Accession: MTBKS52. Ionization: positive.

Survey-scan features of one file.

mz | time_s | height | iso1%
562.523 | 902 | 2.3e1 | -
241.894 | 902 | 2.3e1 | -
630.594 | 902 | 1.4e1 | -
111.280 | 902 | 1.3e1 | -
566.563 | 902 | 2.6e1 | -
117.967 | 902 | 2.1e1 | -
480.460 | 902 | 1.8e1 | -
610.611 | 902 | 1.7e1 | -
256.922 | 903 | 2.4e1 | -
338.347 | 903 | 2.2e1 | -
564.556 | 903 | 2.1e1 | -
644.606 | 903 | 1.8e1 | -
539.539 | 903 | 1.2e1 | -
154.967 | 903 | 1.2e1 | -
112.121 | 903 | 7.1e0 | -
549.524 | 904 | 1.7e1 | -
137.970 | 904 | 1.7e1 | -
512.526 | 904 | 1.5e1 | -
103.961 | 904 | 1.5e1 | -
559.528 | 904 | 1.0e1 | -
224.988 | 904 | 1.0e1 | -
313.275 | 904 | 4.2e1 | -
524.524 | 904 | 2.8e1 | -
574.540 | 904 | 2.1e1 | -
492.458 | 904 | 1.8e1 | -
470.487 | 904 | 1.1e1 | -
102.513 | 904 | 9.1e0 | -
564.546 | 905 | 2.9e1 | -
619.605 | 905 | 1.7e1 | -
660.634 | 905 | 1.6e1 | -
520.496 | 905 | 2.3e1 | -
526.521 | 905 | 2.0e1 | -
114.017 | 906 | 2.6e1 | -
241.886 | 906 | 2.3e1 | -
494.472 | 906 | 2.1e1 | -
535.520 | 906 | 1.1e1 | -
635.622 | 906 | 1.0e1 | -
485.492 | 906 | 9.1e0 | -
646.624 | 906 | 2.2e1 | -
496.489 | 906 | 2.1e1 | -
672.661 | 906 | 1.2e1 | -
247.880 | 906 | 9.1e0 | -
142.992 | 907 | 4.3e1 | -
637.298 | 907 | 1.5e1 | -
102.508 | 907 | 9.1e0 | -
543.198 | 907 | 8.1e0 | -
554.566 | 907 | 2.1e1 | 43
609.595 | 907 | 1.1e1 | -
442.445 | 907 | 6.1e0 | -
110.021 | 908 | 3.3e1 | -
536.520 | 908 | 3.1e1 | -
101.969 | 908 | 1.4e1 | -
468.458 | 908 | 1.1e1 | -
684.639 | 908 | 9.1e0 | -
622.633 | 908 | 2.3e1 | -
616.593 | 908 | 1.6e1 | -
356.836 | 908 | 1.1e1 | -
510.504 | 909 | 2.4e1 | -
100.964 | 909 | 2.1e1 | -
113.973 | 909 | 1.7e1 | -
113.519 | 909 | 1.6e1 | -
715.209 | 909 | 1.6e1 | -
101.510 | 909 | 3.8e1 | -
165.993 | 909 | 3.2e1 | -
662.675 | 909 | 1.8e1 | -
614.571 | 909 | 1.7e1 | -
484.485 | 909 | 1.6e1 | -
567.561 | 909 | 1.4e1 | -
112.970 | 909 | 1.2e1 | -
182.194 | 909 | 1.2e1 | -
466.427 | 909 | 1.2e1 | -
100.086 | 909 | 7.1e0 | -
313.274 | 910 | 4.3e1 | -
634.625 | 910 | 2.1e1 | -
528.538 | 910 | 1.4e1 | -
609.604 | 910 | 2.0e1 | -
111.283 | 910 | 1.1e1 | -
671.613 | 910 | 5.1e0 | -
145.960 | 911 | 4.4e1 | -
510.495 | 911 | 3.5e1 | -
552.553 | 911 | 2.6e1 | -
650.668 | 911 | 2.0e1 | -
586.534 | 911 | 1.8e1 | -
103.957 | 911 | 1.7e1 | -
676.666 | 911 | 2.6e1 | -
604.578 | 911 | 2.2e1 | -
244.889 | 911 | 1.9e1 | -
470.470 | 911 | 1.2e1 | -
550.528 | 912 | 4.4e1 | -
560.524 | 912 | 3.0e1 | -
622.605 | 912 | 2.3e1 | -
480.466 | 912 | 2.0e1 | -
453.793 | 912 | 2.6e1 | -
338.341 | 913 | 2.7e1 | -
662.647 | 913 | 2.6e1 | -
117.966 | 913 | 2.5e1 | -
511.514 | 913 | 1.9e1 | -
137.969 | 913 | 1.7e1 | -
706.699 | 913 | 1.3e1 | -
188.992 | 913 | 6.1e0 | -
540.547 | 913 | 2.9e1 | -
507.261 | 913 | 2.8e1 | -
610.626 | 913 | 2.3e1 | -
638.648 | 913 | 1.8e1 | -
927.235 | 913 | 1.5e1 | -
655.589 | 913 | 7.1e0 | -
508.490 | 914 | 3.0e1 | 43
596.613 | 914 | 2.9e1 | -
660.636 | 914 | 2.3e1 | -
644.594 | 914 | 2.0e1 | -
646.634 | 914 | 2.0e1 | -
539.534 | 914 | 1.9e1 | -
156.991 | 914 | 1.5e1 | -
246.884 | 914 | 1.3e1 | -
109.520 | 914 | 6.4e0 | -
138.981 | 914 | 4.3e1 | -
142.996 | 914 | 3.1e1 | -
552.540 | 914 | 3.0e1 | -
554.558 | 914 | 2.9e1 | -
546.503 | 914 | 2.1e1 | -
102.128 | 914 | 2.0e1 | -
572.512 | 914 | 1.8e1 | -
102.510 | 914 | 1.3e1 | -
575.543 | 914 | 1.2e1 | -
520.486 | 915 | 2.8e1 | -
648.635 | 915 | 2.2e1 | -
680.695 | 915 | 1.5e1 | -
167.993 | 915 | 1.3e1 | -
663.645 | 915 | 1.2e1 | -
533.476 | 915 | 1.2e1 | -
507.275 | 915 | 2.9e1 | -
675.656 | 915 | 1.8e1 | -
553.546 | 915 | 1.8e1 | -
185.990 | 915 | 1.5e1 | -
624.640 | 916 | 2.6e1 | -
637.630 | 916 | 2.1e1 | -
117.962 | 916 | 2.0e1 | -
603.552 | 916 | 1.2e1 | -
657.613 | 916 | 1.2e1 | -
502.426 | 916 | 7.1e0 | -
538.530 | 916 | 4.2e1 | -
574.535 | 916 | 2.9e1 | -
715.193 | 916 | 2.9e1 | -
523.501 | 916 | 1.8e1 | -
537.512 | 916 | 1.7e1 | -
615.557 | 916 | 1.3e1 | -
594.588 | 917 | 3.2e1 | -
590.560 | 917 | 2.9e1 | 62
114.018 | 917 | 2.3e1 | -
246.886 | 917 | 1.0e1 | -
112.973 | 917 | 8.5e0 | -
301.158 | 917 | 7.1e0 | -
635.630 | 917 | 1.8e1 | -
513.526 | 917 | 1.1e1 | -
536.521 | 918 | 4.2e1 | -
145.958 | 918 | 4.0e1 | -
592.578 | 918 | 3.2e1 | -
101.011 | 918 | 3.1e1 | -
146.984 | 918 | 2.9e1 | -
549.532 | 918 | 2.2e1 | -
577.544 | 918 | 1.9e1 | -
639.174 | 918 | 1.3e1 | -
521.505 | 918 | 1.2e1 | -
111.130 | 918 | 5.1e0 | -
524.515 | 918 | 3.4e1 | -
165.993 | 918 | 3.3e1 | -
453.782 | 918 | 2.4e1 | -
676.688 | 918 | 1.6e1 | -
534.508 | 919 | 4.1e1 | -
183.966 | 919 | 1.5e1 | -
544.474 | 919 | 1.4e1 | -
684.648 | 919 | 1.3e1 | -
526.533 | 919 | 3.4e1 | 44
606.609 | 919 | 2.9e1 | -
593.270 | 919 | 2.4e1 | -
256.912 | 919 | 1.9e1 | -
241.883 | 919 | 1.8e1 | -
584.512 | 919 | 1.6e1 | -
714.710 | 919 | 1.1e1 | -
495.460 | 919 | 9.1e0 | -
539.199 | 919 | 6.0e0 | -
619.413 | 919 | 5.5e0 | -
170.095 | 919 | 5.1e0 | -
608.615 | 920 | 3.6e1 | -
604.586 | 920 | 3.2e1 | -
568.584 | 920 | 2.8e1 | -
686.632 | 920 | 1.7e1 | -
658.643 | 920 | 1.6e1 | -
187.988 | 920 | 6.1e0 | -
593.584 | 920 | 2.0e1 | -
494.476 | 920 | 2.0e1 | -
628.569 | 920 | 1.5e1 | -
667.616 | 920 | 9.1e0 | -
694.737 | 920 | 7.1e0 | -
550.539 | 921 | 3.9e1 | -
648.641 | 921 | 3.4e1 | -
560.528 | 921 | 2.8e1 | -
659.623 | 921 | 1.4e1 | -
282.913 | 921 | 1.0e1 | -
639.546 | 921 | 7.1e0 | -
